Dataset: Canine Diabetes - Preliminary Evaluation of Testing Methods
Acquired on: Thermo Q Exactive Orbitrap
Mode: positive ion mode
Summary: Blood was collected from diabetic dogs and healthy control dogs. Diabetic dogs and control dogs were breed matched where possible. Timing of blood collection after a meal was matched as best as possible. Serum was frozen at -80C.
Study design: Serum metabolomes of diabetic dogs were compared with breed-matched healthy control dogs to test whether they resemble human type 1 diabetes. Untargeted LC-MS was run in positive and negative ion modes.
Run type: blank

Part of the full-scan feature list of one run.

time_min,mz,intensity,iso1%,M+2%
0.59,154.992,1.7e5,-,-
0.59,190.002,1.5e5,-,-
0.59,117.484,1.5e5,-,-
0.59,147.989,1.4e5,-,-
0.59,81.014,1.4e5,-,-
0.59,128.934,1.3e5,-,-
0.59,181.987,1.2e5,-,-
0.59,187.986,1.2e5,-,-
0.59,109.479,1.1e5,-,-
0.59,214.917,1.1e5,-,-
0.59,195.968,1.1e5,-,-
0.59,271.916,1.0e5,-,-
0.59,124.039,9.8e4,-,-
0.59,116.002,9.2e4,-,-
0.59,146.019,8.9e4,-,-
0.59,178.009,8.7e4,-,-
0.59,251.976,8.7e4,-,-
0.59,98.014,8.4e4,-,-
0.59,188.978,7.8e4,-,-
0.59,119.486,7.5e4,-,-
0.59,106.963,7.4e4,-,-
0.59,100.529,7.3e4,-,-
0.59,123.964,7.2e4,-,-
0.59,93.984,7.2e4,-,-
0.59,154.907,7.2e4,-,-
0.59,142.977,7.0e4,-,-
0.59,117.946,6.8e4,-,-
0.59,199.996,3.0e5,-,-
0.59,168.024,2.8e5,-,-
0.59,135.945,2.8e5,-,-
0.59,140.961,2.7e5,-,-
0.59,126.937,2.7e5,-,-
0.59,144.947,2.6e5,-,-
0.59,118.484,2.3e5,-,-
0.59,233.966,2.3e5,-,-
0.59,210.950,1.9e5,-,-
0.59,163.964,1.8e5,-,-
0.59,158.971,1.6e5,-,-
0.59,146.944,1.5e5,-,-
0.59,104.523,1.2e5,-,-
0.59,116.481,1.2e5,-,-
0.59,102.518,1.2e5,-,-
0.59,80.992,1.1e5,-,-
0.59,148.943,1.0e5,-,-
0.59,174.024,1.0e5,-,-
0.59,164.023,9.9e4,-,-
0.59,126.489,9.6e4,-,-
0.59,181.056,9.5e4,-,-
0.59,73.532,9.0e4,-,-
0.59,169.976,8.2e4,-,-
0.59,166.964,8.2e4,-,-
0.59,211.002,7.9e4,-,-
0.59,248.900,7.5e4,-,-
0.59,89.465,7.2e4,-,-
0.59,114.988,6.8e4,-,-
0.59,139.924,6.7e4,-,-
0.59,108.479,6.6e4,-,-
0.60,146.980,3.1e5,-,-
0.60,100.931,1.4e5,-,-
0.60,90.020,1.4e5,-,-
0.60,123.014,1.2e5,-,-
0.60,189.979,1.2e5,-,-
0.60,122.998,1.0e5,-,-
0.60,136.995,8.5e4,-,-
0.60,177.957,8.2e4,-,-
0.60,187.999,7.5e4,-,-
0.60,103.955,7.0e4,-,-
0.60,148.953,1.6e5,-,-
0.61,124.039,8.0e4,-,-
0.63,133.097,7.0e4,-,-
0.64,138.053,9.4e4,-,-
0.64,196.961,7.6e4,-,-
0.65,294.938,4.8e5,-,-
0.65,362.925,4.6e5,-,-
0.65,288.921,4.5e5,-,-
0.65,83.022,3.9e5,-,-
0.65,430.913,3.1e5,-,-
0.65,170.957,3.0e5,-,-
0.65,216.922,2.7e5,-,-
0.65,242.925,2.7e5,-,-
0.65,165.088,2.5e5,-,-
0.65,236.906,2.5e5,-,-
0.65,80.948,2.5e5,-,-
0.65,151.073,2.4e5,-,-
0.65,304.894,2.2e5,-,-
0.65,124.036,2.2e5,-,-
0.65,142.948,1.7e5,-,-
0.65,356.908,1.7e5,-,-
0.65,167.068,1.5e5,-,-
0.65,106.950,1.5e5,-,-
0.65,137.057,1.4e5,-,-
0.65,498.900,1.4e5,-,-
0.65,181.083,1.3e5,-,-
0.65,156.948,1.3e5,-,-
0.65,168.919,1.2e5,-,-
0.65,193.973,1.2e5,-,-
0.65,165.052,1.2e5,-,-
0.65,193.120,1.1e5,-,-
0.65,164.930,1.1e5,-,-
0.65,424.896,1.0e5,-,-
0.65,566.888,9.3e4,-,-
0.65,132.987,8.7e4,-,-
0.65,82.945,8.6e4,-,-
0.65,218.919,8.1e4,-,-
0.65,207.135,7.1e4,-,-
0.65,198.956,6.6e4,-,-
0.65,179.104,1.8e5,-,-
0.65,153.052,1.8e5,-,-
0.65,134.966,1.5e5,-,-
0.65,179.068,1.4e5,-,-
0.65,174.938,1.1e5,-,-
0.65,195.099,1.0e5,-,-
0.65,193.083,9.3e4,-,-
0.65,209.946,7.7e4,-,-
0.65,125.032,6.9e4,-,-
0.65,171.064,6.8e4,-,-
0.68,352.908,1.0e5,-,-
0.68,347.953,2.0e5,23,15
0.68,347.895,7.0e4,-,-
0.69,336.901,1.1e5,-,-
0.69,270.975,2.0e5,-,-
0.69,106.050,1.7e5,-,-
0.69,271.972,1.4e5,-,-
0.69,275.931,1.0e5,-,-
0.69,137.480,9.6e4,-,-
0.69,171.037,9.4e4,-,-
0.69,176.468,8.2e4,-,-
0.69,156.077,6.7e4,-,-
0.69,193.946,3.6e5,23,-
0.69,258.924,3.4e5,-,-
0.69,175.119,3.3e5,-,-
0.69,166.465,2.6e5,20,-
0.69,232.935,2.1e5,33,-
0.69,136.981,1.7e5,-,-
0.69,145.987,1.6e5,-,-
0.69,148.490,1.5e5,-,-
0.69,127.476,1.5e5,-,-
0.69,194.943,1.4e5,-,-
0.69,372.881,1.2e5,28,-
0.69,214.459,1.2e5,-,-
0.69,174.972,1.2e5,-,-
0.69,407.919,1.1e5,34,-
0.69,202.951,1.1e5,-,-
0.69,126.027,8.4e4,-,-
0.69,196.955,6.8e4,-,-
0.70,205.453,2.1e5,24,-
0.70,99.512,1.7e5,-,-
0.70,234.951,1.5e5,-,-
0.70,174.984,1.2e5,-,-
0.70,146.485,1.1e5,-,-
0.70,111.020,8.5e4,-,-
0.70,148.988,8.3e4,-,-
0.70,100.510,7.6e4,-,-
0.70,197.988,7.0e4,-,-
0.70,176.980,2.9e5,-,-
0.70,199.996,2.7e5,-,-
0.70,217.959,1.5e5,-,-
0.70,198.000,1.2e5,-,-
0.70,334.898,1.2e5,-,-
0.70,216.961,1.1e5,-,-
0.70,236.937,1.0e5,-,-
0.70,207.985,7.4e4,-,-
0.71,196.448,1.2e5,-,-
0.71,203.052,1.1e5,-,-
0.71,184.969,1.0e5,-,-
0.71,134.045,1.5e5,-,-
0.71,106.086,1.1e5,-,-
0.72,120.065,7.6e4,-,-
0.73,142.962,1.2e5,-,-
0.74,149.940,1.6e5,-,-
0.74,203.033,1.3e5,-,-
0.74,131.930,1.2e5,-,-
0.75,172.957,1.9e5,-,-
0.75,110.020,1.0e5,-,-
0.75,120.077,1.8e5,-,-
0.75,148.060,9.3e4,-,-
0.75,142.977,9.2e4,-,-
0.75,124.039,8.7e4,-,-
0.75,121.072,3.0e5,-,-
0.75,144.992,1.9e5,-,-
0.77,104.528,9.6e4,-,-
0.78,177.007,1.2e5,-,-
0.78,95.523,1.2e5,-,-
0.78,90.091,1.0e5,-,-
0.79,142.962,1.3e5,-,-
0.81,113.032,7.7e4,-,-
0.81,157.993,7.3e4,-,-
0.82,124.039,9.6e4,-,-
0.83,142.962,1.3e5,-,-
0.85,124.039,7.2e4,-,-
0.90,124.039,7.6e4,-,-
0.93,155.054,8.7e4,-,-
0.94,124.039,7.4e4,-,-
0.95,142.962,1.3e5,-,-
0.96,158.972,6.9e4,-,-
0.96,124.039,7.6e4,-,-
0.97,140.043,1.7e5,-,-
0.98,127.075,4.1e5,-,-
1.00,142.961,1.2e5,-,-
1.03,126.027,1.4e5,-,-
